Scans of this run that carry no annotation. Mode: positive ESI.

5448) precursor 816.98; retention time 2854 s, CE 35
241.96 (0.11); 243.95 (0.07); 343.87 (0.14); 345.85 (0.18); 347.90 (0.06); 437.92 (0.43); 438.74 (0.09); 438.90 (0.10); 439.87 (1.00); 440.85 (0.21); 441.85 (0.38); 457.30 (0.04); 457.68 (0.07); 531.78 (0.06); 533.87 (0.19); 535.83 (0.06); 618.79 (0.05); 786.41 (0.06)

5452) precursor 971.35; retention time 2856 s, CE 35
620.95 (0.63); 657.00 (0.41); 675.18 (0.33); 687.09 (0.34); 692.85 (0.48); 722.99 (0.60); 922.94 (0.49); 923.14 (0.46); 927.21 (0.66); 927.55 (0.52); 928.22 (0.35); 938.09 (1.00); 938.95 (0.33); 941.10 (0.60); 952.13 (0.33); 952.82 (0.65); 953.14 (0.57); 954.20 (0.33)

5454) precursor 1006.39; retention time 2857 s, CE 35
383.05 (0.34); 489.85 (0.22); 559.10 (0.23); 630.87 (0.28); 656.93 (0.24); 674.99 (0.48); 692.74 (0.40); 692.99 (0.50); 693.25 (0.35); 704.97 (0.27); 722.80 (0.23); 922.97 (0.26); 940.78 (0.27); 941.09 (0.33); 970.20 (0.25); 970.80 (1.00); 971.36 (0.35); 972.03 (0.31)

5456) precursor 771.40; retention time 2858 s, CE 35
292.85 (0.11); 293.13 (0.16); 311.10 (0.49); 329.08 (1.00); 346.94 (0.16); 558.89 (0.16); 576.99 (0.31); 577.37 (0.08); 594.95 (0.08); 734.00 (0.08); 734.62 (0.08); 734.90 (0.19); 735.16 (0.17); 743.16 (0.08); 752.72 (0.23); 753.02 (0.24); 753.93 (0.09); 754.08 (0.10)

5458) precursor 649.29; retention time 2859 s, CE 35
442.19 (0.03); 473.14 (0.03); 494.02 (0.06); 494.26 (0.05); 526.03 (0.60); 527.04 (0.15); 599.12 (0.03); 605.03 (0.04); 605.28 (0.04); 607.73 (0.04); 616.12 (0.03); 617.09 (1.00); 618.05 (0.32); 629.90 (0.03); 630.39 (0.03); 631.03 (0.21); 631.96 (0.04); 632.18 (0.03)

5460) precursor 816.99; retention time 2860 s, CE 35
241.97 (0.07); 243.96 (0.06); 343.95 (0.10); 345.90 (0.17); 347.81 (0.06); 437.92 (0.45); 438.93 (0.09); 439.90 (1.00); 440.83 (0.14); 441.88 (0.42); 442.87 (0.07); 443.91 (0.07); 457.71 (0.07); 533.88 (0.14); 535.85 (0.05); 618.95 (0.06); 619.18 (0.06); 742.95 (0.12)

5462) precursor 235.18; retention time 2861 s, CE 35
85.95 (1.00); 86.92 (0.05)

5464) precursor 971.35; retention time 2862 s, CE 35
692.96 (0.44); 723.13 (0.29); 796.45 (0.29); 801.76 (0.67); 826.41 (0.75); 830.77 (0.31); 887.12 (1.00); 899.73 (0.49); 922.91 (0.33); 924.77 (0.36); 941.08 (0.41); 950.82 (0.28); 951.18 (0.60); 952.11 (0.68); 952.95 (0.53); 953.32 (0.32); 954.04 (0.41); 954.25 (0.36)

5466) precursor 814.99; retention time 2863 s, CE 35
242.00 (0.13); 243.89 (0.07); 343.86 (0.22); 345.88 (0.20); 437.83 (1.00); 438.90 (0.13); 439.87 (0.98); 440.83 (0.13); 441.90 (0.31); 455.37 (0.06); 455.59 (0.08); 457.55 (0.07); 531.72 (0.12); 531.94 (0.11); 533.65 (0.09); 533.92 (0.16); 617.00 (0.06); 797.10 (0.07)

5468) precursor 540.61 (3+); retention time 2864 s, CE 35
456.06 (0.04); 481.84 (0.04); 491.36 (0.16); 497.86 (0.04); 509.48 (0.15); 509.87 (0.08); 510.26 (0.05); 521.16 (0.05); 525.34 (0.07); 525.76 (0.08); 526.09 (0.04); 533.24 (0.04); 582.63 (0.05); 583.22 (0.04); 679.72 (0.06); 736.35 (1.00); 736.73 (0.96); 737.34 (0.33)

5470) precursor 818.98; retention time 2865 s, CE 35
242.03 (0.11); 244.08 (0.13); 343.94 (0.07); 345.93 (0.21); 347.90 (0.15); 437.85 (0.22); 439.91 (1.00); 440.88 (0.25); 441.90 (0.88); 442.96 (0.17); 443.90 (0.21); 459.39 (0.07); 533.81 (0.12); 535.70 (0.09); 535.91 (0.12); 619.13 (0.07); 786.28 (0.07); 801.24 (0.11)

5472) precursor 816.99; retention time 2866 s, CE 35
241.94 (0.10); 343.73 (0.05); 343.91 (0.06); 345.85 (0.18); 347.87 (0.08); 437.86 (0.49); 438.77 (0.08); 439.91 (1.00); 440.86 (0.22); 441.87 (0.38); 442.92 (0.06); 444.00 (0.06); 457.63 (0.06); 531.77 (0.06); 533.74 (0.12); 533.93 (0.13); 535.72 (0.06); 536.00 (0.08)

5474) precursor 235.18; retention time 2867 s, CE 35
85.95 (1.00); 86.97 (0.07)

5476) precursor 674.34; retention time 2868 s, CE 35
233.10 (0.49); 234.15 (0.11); 255.18 (0.20); 297.05 (0.91); 298.05 (0.17); 299.00 (0.41); 301.06 (1.00); 302.15 (0.09); 320.72 (0.10); 356.00 (0.12); 439.82 (0.30); 441.82 (0.15); 510.63 (0.10); 510.87 (0.13); 519.79 (0.10); 600.86 (0.36); 601.42 (0.18); 621.03 (0.10)

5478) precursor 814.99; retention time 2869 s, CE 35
241.91 (0.10); 243.99 (0.07); 343.92 (0.16); 345.85 (0.18); 437.90 (0.91); 438.85 (0.22); 439.85 (1.00); 440.86 (0.14); 441.08 (0.08); 441.89 (0.27); 455.38 (0.07); 457.45 (0.06); 531.68 (0.07); 531.92 (0.13); 533.87 (0.11); 619.02 (0.10); 795.22 (0.08); 797.09 (0.08)

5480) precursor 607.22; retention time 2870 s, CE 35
194.96 (0.10); 235.82 (0.05); 236.04 (0.05); 365.14 (0.09); 368.11 (0.12); 380.01 (0.04); 392.01 (0.04); 395.15 (0.08); 395.34 (0.06); 397.17 (0.46); 410.07 (0.16); 410.92 (0.05); 411.11 (0.05); 436.06 (0.12); 448.15 (1.00); 577.10 (0.28); 578.11 (0.03); 592.03 (0.04)

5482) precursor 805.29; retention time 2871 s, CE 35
322.98 (0.89); 323.27 (0.57); 526.88 (0.57); 527.17 (0.89); 557.00 (0.63); 757.10 (0.64); 773.00 (0.63); 774.49 (0.71); 774.75 (0.76); 774.91 (1.00); 775.27 (0.83); 778.74 (0.56); 785.24 (0.93); 785.81 (0.67); 786.12 (0.68); 786.35 (0.68); 786.96 (0.62); 787.26 (0.61)

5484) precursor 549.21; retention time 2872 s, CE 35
301.08 (1.00); 302.05 (0.16); 462.91 (0.08); 498.97 (0.02); 530.13 (0.02); 530.95 (0.04)

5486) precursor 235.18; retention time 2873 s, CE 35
85.92 (1.00); 86.94 (0.05)

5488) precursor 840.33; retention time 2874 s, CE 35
311.01 (0.24); 322.99 (0.42); 325.07 (0.16); 340.93 (0.14); 447.14 (0.16); 526.98 (0.22); 556.95 (0.14); 582.90 (0.13); 600.80 (0.14); 601.02 (0.13); 710.80 (0.13); 756.73 (0.13); 757.05 (0.19); 774.94 (0.35); 804.69 (1.00); 804.98 (0.95); 805.75 (0.26); 806.02 (0.27)

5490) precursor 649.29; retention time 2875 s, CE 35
526.05 (0.09); 527.03 (0.04); 599.12 (0.09); 605.15 (0.03); 616.65 (0.03); 616.88 (0.04); 617.13 (0.05); 618.05 (0.02); 629.74 (0.02); 629.96 (0.02); 630.18 (0.03); 631.05 (1.00); 632.04 (0.09)

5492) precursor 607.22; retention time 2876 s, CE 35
195.02 (0.11); 235.99 (0.06); 236.25 (0.04); 365.06 (0.07); 365.26 (0.08); 368.05 (0.11); 379.98 (0.04); 395.10 (0.06); 397.13 (0.43); 404.09 (0.04); 410.03 (0.19); 410.98 (0.05); 436.14 (0.17); 448.17 (1.00); 559.05 (0.05); 577.15 (0.27); 578.14 (0.04); 592.07 (0.04)

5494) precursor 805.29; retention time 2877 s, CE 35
310.98 (0.48); 323.05 (1.00); 367.00 (0.35); 388.85 (0.37); 389.08 (0.36); 400.92 (0.37); 447.00 (0.41); 509.09 (0.40); 527.01 (0.46); 527.30 (0.38); 556.89 (0.35); 564.91 (0.36); 583.00 (0.39); 738.98 (0.36); 756.93 (0.57); 774.96 (0.69); 786.05 (0.51); 787.04 (0.53)

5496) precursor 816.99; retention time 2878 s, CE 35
241.91 (0.06); 243.95 (0.04); 341.97 (0.05); 343.92 (0.12); 345.86 (0.17); 347.81 (0.08); 437.91 (0.36); 438.84 (0.07); 439.84 (1.00); 440.82 (0.20); 441.81 (0.38); 457.44 (0.05); 458.40 (0.05); 531.86 (0.07); 533.87 (0.15); 535.89 (0.06); 618.99 (0.05); 720.82 (0.04)

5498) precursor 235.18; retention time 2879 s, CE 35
85.95 (1.00); 86.95 (0.05)

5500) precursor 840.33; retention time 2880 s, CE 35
311.04 (0.31); 323.09 (0.35); 446.95 (0.31); 527.05 (0.26); 708.12 (0.21); 710.69 (0.19); 711.31 (0.21); 765.37 (0.24); 774.96 (0.30); 795.10 (0.20); 795.27 (0.20); 804.04 (0.19); 804.79 (1.00); 805.82 (0.30); 806.03 (0.32); 821.07 (0.19); 821.91 (0.27); 823.99 (0.23)

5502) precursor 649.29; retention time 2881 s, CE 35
599.09 (0.07); 631.05 (1.00); 631.99 (0.04)

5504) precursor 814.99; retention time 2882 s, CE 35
241.99 (0.08); 244.04 (0.05); 341.81 (0.06); 343.79 (0.15); 343.99 (0.14); 345.87 (0.13); 437.86 (0.98); 438.82 (0.16); 439.85 (1.00); 440.84 (0.08); 441.02 (0.08); 441.93 (0.18); 457.43 (0.09); 531.73 (0.10); 533.85 (0.17); 619.03 (0.10); 738.87 (0.06); 769.94 (0.06)

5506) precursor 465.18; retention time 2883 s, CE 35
152.99 (0.02); 303.00 (1.00); 303.99 (0.06); 327.04 (0.02); 429.00 (0.04); 447.08 (0.02)

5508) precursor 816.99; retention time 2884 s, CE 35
241.95 (0.05); 243.94 (0.07); 343.91 (0.08); 345.91 (0.15); 347.83 (0.05); 437.95 (0.34); 438.90 (0.08); 439.91 (1.00); 440.91 (0.18); 441.92 (0.46); 442.91 (0.05); 443.79 (0.05); 531.84 (0.07); 533.88 (0.16); 535.85 (0.05); 618.98 (0.06); 794.02 (0.05); 798.27 (0.05)

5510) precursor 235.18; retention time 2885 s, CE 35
85.92 (1.00); 86.94 (0.05)

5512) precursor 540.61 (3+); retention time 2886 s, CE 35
482.46 (0.03); 491.12 (0.13); 491.43 (0.13); 491.85 (0.05); 497.68 (0.08); 509.58 (0.16); 524.93 (0.03); 525.32 (0.09); 525.80 (0.07); 582.63 (0.06); 626.28 (0.03); 679.64 (0.03); 679.80 (0.04); 680.29 (0.05); 736.27 (0.98); 736.73 (1.00); 737.25 (0.36); 737.76 (0.11)

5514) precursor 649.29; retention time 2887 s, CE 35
526.05 (0.04); 599.12 (0.08); 616.11 (0.02); 617.13 (0.04); 630.04 (0.03); 631.06 (1.00); 632.11 (0.07)

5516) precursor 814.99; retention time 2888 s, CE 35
241.90 (0.10); 343.90 (0.17); 345.86 (0.16); 347.83 (0.05); 437.90 (0.81); 438.87 (0.15); 439.83 (1.00); 440.70 (0.06); 440.96 (0.09); 441.70 (0.16); 441.90 (0.16); 457.31 (0.05); 457.57 (0.05); 531.87 (0.11); 533.95 (0.12); 617.00 (0.05); 737.79 (0.05); 768.58 (0.04)

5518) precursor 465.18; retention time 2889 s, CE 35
303.01 (1.00); 304.03 (0.05); 447.01 (0.02)

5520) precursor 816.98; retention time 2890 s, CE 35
343.90 (0.14); 345.89 (0.21); 347.74 (0.07); 348.01 (0.05); 437.84 (0.54); 438.85 (0.12); 439.82 (1.00); 440.80 (0.19); 441.88 (0.56); 442.95 (0.06); 443.94 (0.07); 455.41 (0.05); 457.55 (0.09); 531.85 (0.06); 533.83 (0.18); 619.01 (0.09); 620.96 (0.06); 799.04 (0.06)

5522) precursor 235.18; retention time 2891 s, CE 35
85.91 (1.00); 86.95 (0.05)

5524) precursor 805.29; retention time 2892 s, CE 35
311.11 (0.37); 323.07 (1.00); 335.11 (0.38); 419.18 (0.38); 527.06 (0.63); 539.10 (0.50); 557.04 (0.42); 739.02 (0.48); 756.98 (0.52); 757.17 (0.45); 773.10 (0.84); 774.13 (0.50); 774.82 (0.46); 775.10 (0.38); 784.97 (0.65); 785.26 (0.68); 786.21 (0.57); 787.00 (0.43)

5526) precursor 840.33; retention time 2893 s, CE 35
311.10 (0.20); 323.04 (0.22); 325.17 (0.10); 340.87 (0.17); 447.03 (0.11); 526.88 (0.11); 527.13 (0.13); 538.87 (0.08); 539.13 (0.08); 559.01 (0.09); 565.19 (0.08); 583.08 (0.08); 600.75 (0.09); 757.00 (0.13); 774.98 (0.24); 804.88 (1.00); 805.74 (0.23); 806.03 (0.26)

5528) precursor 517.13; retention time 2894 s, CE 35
269.01 (1.00); 270.02 (0.16)

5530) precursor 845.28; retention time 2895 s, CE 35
442.99 (0.05); 469.05 (0.03); 486.92 (0.06); 487.08 (0.06); 759.19 (0.08); 760.24 (0.05); 783.22 (0.11); 784.18 (0.04); 797.04 (0.06); 797.35 (0.05); 801.21 (1.00); 802.20 (0.40); 802.96 (0.04); 803.27 (0.04); 807.86 (0.05); 815.06 (0.03); 827.05 (0.36); 828.17 (0.17)

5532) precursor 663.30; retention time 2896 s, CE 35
317.01 (0.03); 460.14 (0.15); 461.02 (0.05); 461.26 (0.05); 508.19 (0.03); 540.09 (0.27); 541.16 (0.11); 587.04 (0.02); 601.16 (0.05); 602.28 (0.03); 616.63 (0.02); 631.13 (1.00); 632.10 (0.29); 633.05 (0.10); 634.10 (0.04); 644.91 (0.05); 645.30 (0.04); 646.10 (0.05)

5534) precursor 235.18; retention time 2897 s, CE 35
85.95 (1.00); 86.92 (0.06)

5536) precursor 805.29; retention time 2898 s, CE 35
311.09 (0.53); 323.03 (1.00); 325.04 (0.34); 353.09 (0.30); 365.05 (0.40); 367.10 (0.34); 389.10 (0.34); 418.99 (0.28); 447.07 (0.45); 509.05 (0.30); 527.09 (0.87); 539.08 (0.60); 541.06 (0.40); 557.05 (0.37); 564.97 (0.32); 600.97 (0.28); 757.01 (0.34); 774.92 (0.65)

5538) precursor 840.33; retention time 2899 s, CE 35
311.09 (0.24); 323.09 (0.29); 325.04 (0.09); 341.08 (0.09); 365.03 (0.13); 447.05 (0.11); 464.83 (0.10); 464.99 (0.11); 526.97 (0.20); 527.20 (0.19); 539.03 (0.10); 583.17 (0.09); 600.98 (0.11); 757.08 (0.12); 774.92 (0.31); 804.87 (1.00); 805.71 (0.18); 806.02 (0.18)

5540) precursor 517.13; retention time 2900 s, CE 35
269.04 (1.00); 270.05 (0.14)

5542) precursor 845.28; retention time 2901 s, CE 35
487.00 (0.04); 487.26 (0.04); 759.22 (0.07); 760.30 (0.03); 783.08 (0.07); 783.35 (0.06); 784.19 (0.04); 797.15 (0.04); 798.18 (0.04); 801.23 (1.00); 802.22 (0.44); 803.08 (0.05); 803.27 (0.03); 814.95 (0.04); 820.51 (0.03); 825.22 (0.04); 827.05 (0.42); 828.07 (0.15)

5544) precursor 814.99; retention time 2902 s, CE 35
241.88 (0.07); 243.96 (0.04); 341.79 (0.05); 343.84 (0.14); 345.83 (0.17); 437.86 (0.97); 438.86 (0.21); 439.86 (1.00); 440.84 (0.12); 441.83 (0.18); 455.50 (0.07); 457.64 (0.08); 531.87 (0.11); 533.88 (0.14); 616.93 (0.07); 619.03 (0.06); 737.73 (0.04); 769.10 (0.05)

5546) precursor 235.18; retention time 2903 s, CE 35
85.90 (1.00); 86.97 (0.05)

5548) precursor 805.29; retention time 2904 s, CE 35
311.06 (0.49); 323.10 (0.97); 325.08 (0.41); 335.08 (0.37); 364.97 (0.42); 365.21 (0.32); 389.04 (0.33); 401.03 (0.35); 509.05 (0.33); 526.95 (1.00); 539.10 (0.41); 559.09 (0.32); 583.12 (0.39); 600.99 (0.56); 756.83 (0.33); 774.84 (0.64); 775.11 (0.61); 787.04 (0.39)

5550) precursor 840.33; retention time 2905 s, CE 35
311.02 (0.20); 323.05 (0.27); 325.06 (0.11); 340.97 (0.13); 364.97 (0.11); 527.05 (0.19); 541.04 (0.09); 550.96 (0.36); 552.02 (0.09); 557.03 (0.08); 559.00 (0.09); 583.00 (0.08); 600.94 (0.13); 756.85 (0.11); 757.16 (0.11); 774.89 (0.27); 804.90 (1.00); 805.84 (0.18)

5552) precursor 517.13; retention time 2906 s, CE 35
269.00 (1.00); 270.03 (0.14)

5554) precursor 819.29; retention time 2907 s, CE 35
345.91 (0.05); 347.68 (0.05); 347.81 (0.05); 438.83 (0.05); 439.82 (0.19); 440.66 (0.07); 440.87 (0.13); 441.85 (0.29); 442.95 (0.09); 443.92 (0.14); 457.95 (0.10); 476.00 (1.00); 620.02 (0.05); 637.66 (0.46); 707.24 (0.10); 786.83 (0.05); 801.77 (0.07); 801.90 (0.07)

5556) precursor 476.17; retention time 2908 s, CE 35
200.98 (0.14); 245.02 (0.11); 255.00 (0.10); 273.00 (0.39); 297.00 (0.23); 298.93 (0.13); 309.00 (0.15); 327.00 (0.52); 346.19 (0.14); 363.01 (0.26); 386.04 (0.16); 387.00 (0.12); 398.96 (0.25); 403.95 (0.27); 430.05 (0.28); 440.00 (0.45); 458.02 (1.00); 459.00 (0.17)

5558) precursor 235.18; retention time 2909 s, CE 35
85.95 (1.00); 86.91 (0.07)

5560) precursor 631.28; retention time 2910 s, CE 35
287.05 (0.02); 599.13 (1.00); 600.14 (0.36)

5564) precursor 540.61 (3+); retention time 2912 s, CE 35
491.07 (0.11); 491.41 (0.10); 491.73 (0.06); 494.83 (0.04); 495.13 (0.05); 497.50 (0.04); 497.77 (0.04); 498.15 (0.07); 509.43 (0.12); 509.82 (0.14); 525.18 (0.07); 525.44 (0.09); 525.66 (0.10); 679.72 (0.05); 736.34 (1.00); 736.78 (0.76); 737.24 (0.33); 737.80 (0.09)

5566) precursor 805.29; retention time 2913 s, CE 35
311.03 (0.54); 323.01 (1.00); 324.98 (0.55); 527.05 (0.59); 575.14 (0.59); 629.16 (0.40); 629.35 (0.40); 631.18 (0.45); 724.60 (0.37); 759.22 (0.38); 761.11 (0.41); 766.39 (0.38); 773.31 (0.44); 774.73 (0.64); 775.27 (0.37); 776.91 (0.71); 786.13 (0.61); 787.06 (0.58)

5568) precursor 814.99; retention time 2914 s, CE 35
241.90 (0.10); 343.90 (0.18); 345.89 (0.15); 437.91 (0.96); 438.89 (0.20); 439.82 (1.00); 440.85 (0.10); 441.83 (0.21); 455.47 (0.07); 457.51 (0.05); 531.82 (0.10); 532.00 (0.09); 533.81 (0.18); 616.81 (0.06); 618.64 (0.05); 619.08 (0.08); 778.97 (0.04); 796.31 (0.05)

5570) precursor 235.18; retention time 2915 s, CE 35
85.90 (1.00); 86.93 (0.06)

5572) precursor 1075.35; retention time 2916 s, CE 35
423.26 (0.45); 581.12 (0.67); 599.06 (0.53); 771.30 (0.45); 792.13 (0.54); 898.41 (0.53); 900.31 (0.49); 929.12 (1.00); 929.34 (0.80); 938.79 (0.52); 1029.59 (0.53); 1045.28 (0.44); 1047.18 (0.45); 1049.05 (0.46); 1052.99 (0.88); 1057.13 (0.68); 1057.39 (0.70); 1061.04 (0.49)

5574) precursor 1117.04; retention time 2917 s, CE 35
757.24 (0.08); 810.15 (0.07); 947.06 (0.08); 1013.36 (0.06); 1029.40 (0.10); 1053.32 (0.07); 1054.31 (0.06); 1067.25 (0.06); 1071.20 (1.00); 1072.12 (0.49); 1072.35 (0.45); 1072.78 (0.11); 1073.22 (0.32); 1077.15 (0.07); 1096.74 (0.08); 1097.23 (0.27); 1098.17 (0.25); 1099.11 (0.06)

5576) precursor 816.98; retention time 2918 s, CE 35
241.95 (0.10); 343.90 (0.16); 345.95 (0.19); 347.03 (0.05); 347.97 (0.08); 437.94 (0.37); 438.91 (0.14); 439.90 (1.00); 440.89 (0.16); 441.91 (0.45); 442.94 (0.06); 443.80 (0.07); 459.63 (0.04); 531.91 (0.05); 533.90 (0.16); 535.91 (0.07); 618.88 (0.05); 786.30 (0.05)

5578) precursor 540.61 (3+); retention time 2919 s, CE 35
483.88 (0.03); 491.27 (0.17); 492.00 (0.03); 497.73 (0.05); 498.15 (0.04); 508.06 (0.03); 509.31 (0.05); 509.64 (0.07); 510.14 (0.06); 525.32 (0.09); 525.91 (0.06); 582.62 (0.03); 626.28 (0.03); 679.88 (0.06); 736.27 (1.00); 736.77 (0.70); 737.27 (0.34); 737.79 (0.10)

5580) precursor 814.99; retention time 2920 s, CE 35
241.91 (0.11); 243.96 (0.07); 343.88 (0.13); 345.87 (0.18); 437.92 (0.84); 438.85 (0.14); 439.91 (1.00); 440.92 (0.11); 441.83 (0.25); 455.40 (0.05); 457.50 (0.05); 482.91 (0.09); 531.84 (0.12); 533.74 (0.08); 533.96 (0.12); 617.00 (0.05); 619.03 (0.09); 619.89 (0.06)

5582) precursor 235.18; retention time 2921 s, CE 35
85.91 (1.00); 86.94 (0.07)

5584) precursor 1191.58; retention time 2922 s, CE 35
405.11 (0.29); 422.86 (0.10); 423.25 (0.47); 441.33 (0.17); 581.27 (0.30); 598.78 (0.14); 599.35 (0.11); 706.82 (0.18); 864.27 (0.10); 954.58 (0.11); 1022.95 (0.16); 1035.27 (0.10); 1037.69 (0.22); 1044.95 (1.00); 1046.00 (0.15); 1090.23 (0.14); 1146.53 (0.10); 1148.93 (0.10)

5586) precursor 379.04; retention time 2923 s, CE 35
309.86 (1.00); 310.90 (0.14); 311.84 (0.35)

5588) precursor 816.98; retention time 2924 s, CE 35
241.92 (0.13); 242.11 (0.12); 343.78 (0.10); 345.65 (0.10); 345.87 (0.14); 346.11 (0.11); 347.90 (0.10); 437.82 (0.53); 438.82 (0.12); 438.98 (0.11); 439.85 (1.00); 440.94 (0.20); 441.95 (0.42); 483.16 (0.14); 533.91 (0.20); 619.14 (0.08); 739.96 (0.10); 799.09 (0.10)

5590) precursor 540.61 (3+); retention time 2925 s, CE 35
456.16 (0.03); 491.10 (0.11); 491.49 (0.11); 497.55 (0.03); 497.76 (0.05); 509.43 (0.12); 509.91 (0.11); 525.37 (0.06); 525.71 (0.07); 525.98 (0.04); 583.24 (0.03); 679.69 (0.05); 680.24 (0.05); 736.31 (1.00); 736.71 (0.81); 737.22 (0.30); 737.63 (0.08); 737.90 (0.03)

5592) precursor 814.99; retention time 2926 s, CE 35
241.93 (0.11); 343.90 (0.20); 345.87 (0.12); 355.02 (0.14); 437.91 (1.00); 438.89 (0.16); 439.87 (0.98); 440.82 (0.06); 441.82 (0.22); 455.51 (0.08); 457.56 (0.08); 483.09 (0.25); 531.93 (0.11); 532.94 (0.07); 533.83 (0.14); 619.09 (0.08); 738.10 (0.06); 782.12 (0.16)

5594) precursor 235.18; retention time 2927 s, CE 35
85.92 (1.00); 86.96 (0.06)

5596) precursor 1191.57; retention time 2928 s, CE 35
405.33 (0.13); 422.96 (0.33); 423.29 (0.49); 441.21 (0.25); 581.23 (0.40); 599.08 (0.13); 670.94 (0.13); 671.15 (0.16); 706.90 (0.19); 829.16 (0.16); 852.67 (0.15); 863.66 (0.13); 882.68 (0.14); 1044.91 (1.00); 1086.87 (0.14); 1105.64 (0.13); 1141.46 (0.27); 1146.00 (0.17)

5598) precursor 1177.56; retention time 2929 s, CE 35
405.18 (0.36); 423.21 (1.00); 441.35 (0.29); 581.17 (0.75); 582.20 (0.33); 598.86 (0.25); 599.35 (0.36); 616.97 (0.25); 671.16 (0.29); 829.19 (0.32); 906.03 (0.49); 1044.83 (0.49); 1045.06 (0.58); 1060.27 (0.27); 1130.72 (0.24); 1131.42 (0.33); 1132.29 (0.22); 1132.41 (0.22)

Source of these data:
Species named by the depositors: Lotus japonicus
MS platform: LTQ-FT (Thermo Fisher Scientific)
Sample: tissue: stem; ecotype: MG-20; organism: Lotus japonicus
Dataset: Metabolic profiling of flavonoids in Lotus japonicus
